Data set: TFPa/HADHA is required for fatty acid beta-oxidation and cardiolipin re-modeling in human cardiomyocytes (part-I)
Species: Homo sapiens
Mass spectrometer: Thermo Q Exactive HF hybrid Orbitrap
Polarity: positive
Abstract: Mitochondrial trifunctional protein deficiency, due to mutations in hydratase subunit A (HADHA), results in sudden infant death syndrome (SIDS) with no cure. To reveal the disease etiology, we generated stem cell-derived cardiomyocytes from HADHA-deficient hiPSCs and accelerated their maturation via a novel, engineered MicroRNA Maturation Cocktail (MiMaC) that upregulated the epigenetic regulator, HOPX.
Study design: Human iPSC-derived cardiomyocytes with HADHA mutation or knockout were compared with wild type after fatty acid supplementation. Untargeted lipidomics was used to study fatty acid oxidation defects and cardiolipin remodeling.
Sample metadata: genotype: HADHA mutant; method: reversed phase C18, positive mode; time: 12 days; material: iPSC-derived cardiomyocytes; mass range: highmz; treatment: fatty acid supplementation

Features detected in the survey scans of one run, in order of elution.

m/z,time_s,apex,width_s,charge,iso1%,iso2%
1866.5703,634,2.6e6,8,1,122,83
1892.5856,634,9.4e5,9,-,-,-
1809.5858,634,7.6e5,7,1,135,84
1893.5896,638,1.3e6,8,1,69,33
1764.5216,641,3.4e6,3,1,128,-
1738.5043,641,2.0e6,2,1,128,-
1733.5548,641,7.7e5,3,1,122,-
1688.4922,642,7.6e6,4,1,118,73
1790.5371,642,2.9e6,3,1,125,-
1662.4764,642,2.5e6,4,1,122,71
1657.5217,642,2.2e6,4,1,112,72
1817.5565,642,1.8e6,5,-,-,-
1759.5691,642,1.6e6,3,1,125,-
1785.5840,642,1.4e6,3,1,131,-
1812.6035,642,7.5e5,4,-,-,-
1714.5079,642,1.1e7,5,1,117,71
1683.5382,642,5.8e6,4,1,120,74
1709.5539,643,1.0e7,4,1,121,76
1740.5233,644,1.2e7,6,1,122,74
1735.5694,644,1.1e7,5,1,122,75
1761.5844,644,6.6e6,5,1,130,82
1319.2337,644,2.3e6,5,1,105,50
1293.2182,644,7.8e5,5,1,100,-
1766.5388,646,9.6e6,5,1,124,78
1787.5999,646,2.8e6,5,1,126,81
1792.5546,647,5.6e6,4,1,126,81
1813.6160,647,8.6e5,9,1,119,78
1818.5708,651,2.9e6,7,1,126,77
1844.5870,653,2.6e6,6,1,126,85
1870.6027,654,2.0e6,8,1,136,90
1896.6186,656,1.5e6,6,1,143,99
1794.5672,663,7.4e5,2,-,-,-
1847.6042,663,7.3e5,4,-,-,-
1820.5829,664,8.0e5,3,1,127,-
1795.5712,664,9.1e5,3,-,-,-
1744.5548,666,8.6e6,5,1,125,77
1739.6010,666,7.1e6,5,1,127,78
1773.5808,666,3.5e6,5,1,37,11
1718.5392,666,3.3e6,4,1,126,75
1713.5848,666,3.1e6,4,1,125,73
1765.6163,667,8.0e6,4,1,124,78
1791.6309,667,4.8e6,4,1,125,82
1770.5699,668,1.0e7,5,1,123,77
1800.6022,668,9.1e5,5,-,-,-
1796.5851,668,6.8e6,5,1,129,80
1822.6004,669,2.8e6,6,1,123,85
1817.6457,669,1.6e6,5,1,133,92
1848.6173,670,9.3e5,6,1,131,88
1380.2522,673,8.6e5,3,1,108,56
1375.2976,673,8.1e5,3,1,94,53
1754.5764,675,8.0e5,4,1,112,-
1780.5922,676,1.2e6,4,1,124,82
1806.6078,676,1.1e6,4,1,122,83
1686.5501,676,9.7e5,4,1,118,70
1826.6333,688,2.4e6,4,1,126,82
1803.6290,688,1.1e6,4,1,37,-
1800.6185,689,2.9e6,4,1,129,85
1774.6032,689,1.8e6,4,1,126,78
1852.6485,689,1.5e6,4,1,129,84
1795.6646,689,1.3e6,3,1,129,84
1821.6795,689,1.1e6,3,1,121,84
1829.6443,689,9.5e5,4,-,-,-
1769.6487,689,8.5e5,3,1,124,81
1848.6975,689,8.0e5,3,1,64,27
1436.3112,695,3.0e7,7,-,-,-
1431.3617,696,1.7e8,4,1,107,59
1437.3154,696,3.3e7,7,1,53,20
1414.3340,696,9.7e6,4,1,114,59
1431.1499,697,9.6e5,4,1,119,64
1576.4561,699,9.8e5,3,1,114,66
1283.0709,716,8.4e5,2,1,97,47
1489.2228,719,9.4e5,2,1,109,60
1281.0546,723,9.0e6,2,1,95,46
1286.0063,723,2.6e6,2,1,100,50
1351.1312,723,2.1e6,2,1,103,55
1365.1464,723,7.5e5,2,1,109,57
1263.1905,729,6.4e6,2,1,100,50
1331.2525,733,2.4e7,2,1,106,55
1336.1984,733,1.2e6,2,1,117,61
1404.2596,736,9.9e5,2,1,121,67
1399.3154,736,1.8e7,2,1,109,61
1467.3785,739,5.0e6,2,1,114,67
1535.4398,741,1.3e6,2,1,120,74
